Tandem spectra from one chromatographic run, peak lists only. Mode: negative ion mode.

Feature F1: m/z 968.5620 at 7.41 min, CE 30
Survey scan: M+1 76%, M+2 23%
141.0169 [100]  243.2145 [7]  115.9930 [6]  293.2482 [6]

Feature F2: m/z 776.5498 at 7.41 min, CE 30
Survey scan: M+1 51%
776.5511 [100]  86.2843 [6]  113.8261 [2]  498.9077 [2]  137.4768 [2]  120.7441 [2]  84.6427 [2]

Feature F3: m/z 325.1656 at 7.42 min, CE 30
51.9825 [100]  58.0465 [82]

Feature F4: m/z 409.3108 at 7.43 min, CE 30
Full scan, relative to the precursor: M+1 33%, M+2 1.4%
409.3113 [100]  97.9855 [1]  80.8734 [1]

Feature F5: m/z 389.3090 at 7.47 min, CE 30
59.0138 [100]  87.0086 [9]  254.8494 [7]

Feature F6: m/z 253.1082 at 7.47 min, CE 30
209.1553 [100]  171.1037 [21]  58.4586 [17]  99.7771 [16]

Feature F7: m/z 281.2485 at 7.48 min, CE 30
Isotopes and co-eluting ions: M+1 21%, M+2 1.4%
281.2486 [100]  126.2169 [2]

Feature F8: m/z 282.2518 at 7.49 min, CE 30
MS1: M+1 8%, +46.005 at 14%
282.2516 [100]  83.0500 [8]  68.4363 [6]  52.2203 [6]

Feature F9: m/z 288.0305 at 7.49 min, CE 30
59.0138 [100]  227.9736 [14]  203.9737 [10]

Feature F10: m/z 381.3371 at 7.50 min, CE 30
381.3413 [100]  56.8909 [17]  53.0484 [16]  351.7502 [15]  89.1268 [14]

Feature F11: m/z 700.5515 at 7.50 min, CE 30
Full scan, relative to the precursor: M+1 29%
700.5527 [100]  75.6259 [11]  88.1632 [11]  403.2917 [10]  77.2490 [10]  131.3093 [10]  83.5213 [10]  98.6079 [9]  75.3859 [9]

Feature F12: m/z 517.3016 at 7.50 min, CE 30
59.0139 [100]  89.0246 [41]  142.0237 [36]  299.0612 [35]  88.0815 [32]

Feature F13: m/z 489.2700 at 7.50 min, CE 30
59.0139 [100]  489.2761 [80]  97.0659 [70]  154.8467 [51]  55.0031 [49]  64.0504 [47]

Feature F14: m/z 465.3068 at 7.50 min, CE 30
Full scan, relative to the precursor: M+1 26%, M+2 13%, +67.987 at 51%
59.0138 [100]  405.2826 [38]  67.8955 [29]  81.9420 [22]

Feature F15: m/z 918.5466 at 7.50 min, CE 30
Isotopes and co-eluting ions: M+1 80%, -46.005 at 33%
141.0168 [100]  277.2166 [8]  213.2836 [5]  153.7715 [5]

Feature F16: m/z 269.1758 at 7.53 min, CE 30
269.1775 [100]  61.0696 [52]

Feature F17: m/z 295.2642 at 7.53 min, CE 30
295.2656 [100]  295.2285 [25]

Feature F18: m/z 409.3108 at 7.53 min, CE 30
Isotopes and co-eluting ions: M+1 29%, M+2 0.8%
409.3111 [100]  409.4536 [1]  409.1669 [1]  409.4264 [1]

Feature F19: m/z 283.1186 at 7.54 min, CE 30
99.0448 [100]  283.1177 [72]

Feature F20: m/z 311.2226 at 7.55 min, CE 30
311.2226 [100]  267.1971 [46]

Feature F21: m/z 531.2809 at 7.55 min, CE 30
59.0137 [100]  482.8396 [57]  132.9742 [51]  470.4942 [46]

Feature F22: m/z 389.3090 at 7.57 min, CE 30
59.0138 [100]  87.0089 [11]  351.5332 [8]  79.3706 [8]  364.3628 [7]  173.2843 [7]  99.2710 [7]  62.1780 [6]  220.4880 [6]

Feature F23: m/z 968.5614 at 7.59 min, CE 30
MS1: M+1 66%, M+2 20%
141.0168 [100]

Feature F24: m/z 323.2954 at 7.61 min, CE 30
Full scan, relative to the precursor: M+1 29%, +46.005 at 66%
323.2969 [100]  323.2244 [23]

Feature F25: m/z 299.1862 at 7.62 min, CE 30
299.1884 [100]  59.0140 [55]  87.0088 [34]  107.8954 [27]  217.0039 [25]

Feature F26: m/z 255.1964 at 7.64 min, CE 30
255.1970 [100]  87.0087 [5]

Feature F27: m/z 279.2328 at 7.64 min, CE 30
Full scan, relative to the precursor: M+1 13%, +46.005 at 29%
279.2334 [100]  59.0139 [11]  119.2153 [10]  60.6966 [9]  119.3467 [9]

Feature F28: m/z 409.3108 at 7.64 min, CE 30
409.3098 [100]  57.0350 [22]  139.2836 [18]  61.5898 [16]  67.7041 [15]  156.8311 [15]  161.4064 [15]

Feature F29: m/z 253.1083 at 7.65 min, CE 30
209.1546 [100]  102.0938 [15]  181.8661 [15]  247.8115 [14]

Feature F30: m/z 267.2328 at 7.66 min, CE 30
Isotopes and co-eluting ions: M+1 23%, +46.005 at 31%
267.2332 [100]  152.5612 [6]  138.2755 [6]  50.6599 [6]  59.5195 [6]  55.9602 [6]  62.8633 [5]  68.3713 [5]  65.6673 [5]  69.1357 [5]  64.9383 [5]  174.5505 [5]

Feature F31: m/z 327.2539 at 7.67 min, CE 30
327.2585 [100]  59.0139 [82]  309.2412 [23]

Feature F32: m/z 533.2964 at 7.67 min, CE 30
59.0138 [100]  113.0608 [75]  97.0662 [68]  287.9624 [65]  57.0348 [62]  124.8822 [59]

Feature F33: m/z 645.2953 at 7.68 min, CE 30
561.1990 [100]  629.2594 [70]  645.2960 [42]  630.2708 [20]  398.0612 [11]  113.0593 [11]

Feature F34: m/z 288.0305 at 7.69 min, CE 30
59.0138 [100]  227.9727 [15]  203.9736 [9]  228.9803 [6]  185.9632 [4]

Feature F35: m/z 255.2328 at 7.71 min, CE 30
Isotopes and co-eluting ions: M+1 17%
255.2324 [100]  87.0087 [1]

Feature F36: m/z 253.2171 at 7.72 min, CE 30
253.2160 [100]  209.1543 [75]

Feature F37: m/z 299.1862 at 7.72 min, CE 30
299.1882 [100]  59.0136 [84]  87.0087 [69]  217.0052 [45]  206.9712 [45]  113.0609 [44]  212.7767 [41]  143.0741 [39]  169.8714 [37]

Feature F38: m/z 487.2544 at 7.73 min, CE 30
59.0140 [100]  156.9986 [35]  139.4156 [34]  238.7909 [33]  176.4913 [33]  254.3317 [32]  56.2051 [30]  59.8227 [30]  55.4783 [30]  78.1816 [30]  58.6398 [29]

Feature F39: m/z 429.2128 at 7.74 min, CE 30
59.0139 [100]  97.0662 [25]  347.8378 [24]  242.9427 [23]

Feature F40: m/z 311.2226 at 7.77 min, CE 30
311.2219 [100]  294.9262 [32]

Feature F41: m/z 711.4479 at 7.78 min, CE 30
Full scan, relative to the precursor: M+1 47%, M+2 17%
353.0388 [100]  337.0410 [93]  198.5017 [91]  84.3444 [88]  94.7916 [83]  210.1292 [77]

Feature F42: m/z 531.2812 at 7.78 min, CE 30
87.0092 [100]  129.9997 [100]  59.0139 [99]  483.2052 [94]  178.2298 [92]

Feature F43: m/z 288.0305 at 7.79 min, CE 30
59.0138 [100]  227.9737 [14]  203.9724 [11]  185.9631 [5]  228.9799 [4]

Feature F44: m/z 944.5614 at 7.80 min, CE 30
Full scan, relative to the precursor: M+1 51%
141.0168 [100]  696.2114 [5]  419.9974 [4]

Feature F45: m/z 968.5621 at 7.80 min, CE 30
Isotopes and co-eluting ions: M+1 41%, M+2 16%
141.0168 [100]  758.5886 [17]  150.9545 [17]  129.1662 [17]

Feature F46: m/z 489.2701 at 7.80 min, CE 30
59.0138 [100]  87.0090 [81]  372.0103 [50]  262.8637 [45]  52.0755 [45]

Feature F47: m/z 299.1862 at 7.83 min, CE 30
299.1884 [100]  217.0024 [70]  87.0088 [55]  59.0141 [52]  127.0389 [28]  98.1361 [26]

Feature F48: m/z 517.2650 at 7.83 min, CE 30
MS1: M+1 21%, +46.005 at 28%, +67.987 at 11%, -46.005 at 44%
59.0139 [100]  328.9344 [71]  175.1314 [70]  203.7678 [69]

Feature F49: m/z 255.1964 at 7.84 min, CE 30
255.1973 [100]  87.0086 [6]

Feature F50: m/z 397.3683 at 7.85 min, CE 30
397.3737 [100]  59.0138 [15]  351.3618 [12]  389.0869 [11]  203.7709 [9]  77.9905 [9]

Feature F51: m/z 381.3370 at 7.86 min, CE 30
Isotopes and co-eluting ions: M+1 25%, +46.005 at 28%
381.3401 [100]  91.8797 [15]  176.9327 [15]  170.9740 [15]  161.8794 [14]  85.0124 [14]  161.8617 [14]  167.8164 [14]  122.9148 [13]  274.3318 [13]  295.3704 [13]  72.9520 [13]  121.9785 [13]  122.8702 [13]  87.9539 [13]  58.9445 [13]  80.1025 [13]  75.9682 [13]  161.0166 [13]  150.1208 [13]  95.8870 [13]  68.9752 [12]

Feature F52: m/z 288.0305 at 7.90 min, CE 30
59.0138 [100]  227.9733 [15]  203.9725 [12]  185.9626 [5]  228.9810 [5]

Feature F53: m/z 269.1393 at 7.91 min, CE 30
269.1419 [100]  72.9929 [90]

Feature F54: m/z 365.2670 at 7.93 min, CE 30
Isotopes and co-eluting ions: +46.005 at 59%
283.2643 [100]  365.2692 [39]  53.8240 [31]  60.7189 [31]  274.3481 [30]  325.5540 [29]  221.7277 [28]  249.1221 [27]

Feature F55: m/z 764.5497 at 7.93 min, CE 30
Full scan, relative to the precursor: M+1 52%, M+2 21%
764.5540 [100]  691.5441 [17]  95.4688 [12]

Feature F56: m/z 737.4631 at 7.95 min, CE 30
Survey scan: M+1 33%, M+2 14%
236.1977 [100]  213.9805 [100]  288.7964 [99]  130.3947 [90]  150.4674 [82]

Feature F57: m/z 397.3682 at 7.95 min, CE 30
59.0135 [100]  109.2066 [100]  65.4608 [95]  99.4238 [95]  89.2248 [95]  90.7610 [91]

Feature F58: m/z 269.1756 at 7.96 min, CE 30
269.1762 [100]  72.9928 [33]

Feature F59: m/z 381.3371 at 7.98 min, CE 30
381.3426 [100]  114.9561 [12]  336.2824 [12]  160.0464 [11]

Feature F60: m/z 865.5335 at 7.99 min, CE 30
280.2362 [100]  279.2334 [75]  302.2202 [53]  281.2393 [46]  301.2171 [44]  791.5329 [28]  303.2247 [28]  258.2321 [13]  790.5283 [12]  282.2439 [11]  257.2283 [8]  168.0445 [8]  280.2742 [6]  253.1946 [4]  789.5192 [4]

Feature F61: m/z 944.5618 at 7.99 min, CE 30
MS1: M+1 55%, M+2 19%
141.0168 [100]

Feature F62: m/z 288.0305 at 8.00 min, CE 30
59.0138 [100]  227.9734 [13]  203.9728 [9]  185.9624 [5]

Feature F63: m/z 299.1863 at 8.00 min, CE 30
59.0139 [100]  299.1895 [89]  87.0089 [61]  103.8774 [32]

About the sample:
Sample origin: Caenorhabditis elegans
Mass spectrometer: Thermo Orbitrap ID-X Tribrid
Preparation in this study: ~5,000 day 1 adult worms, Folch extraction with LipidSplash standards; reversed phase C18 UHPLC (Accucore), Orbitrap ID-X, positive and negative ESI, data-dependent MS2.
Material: whole worms (day 1 adults)
Method: negative mode lipidomics, C18
Genotype: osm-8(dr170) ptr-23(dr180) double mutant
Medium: NGM plates with OP50, 51 mM NaCl
Time: day 1 adult
Dataset: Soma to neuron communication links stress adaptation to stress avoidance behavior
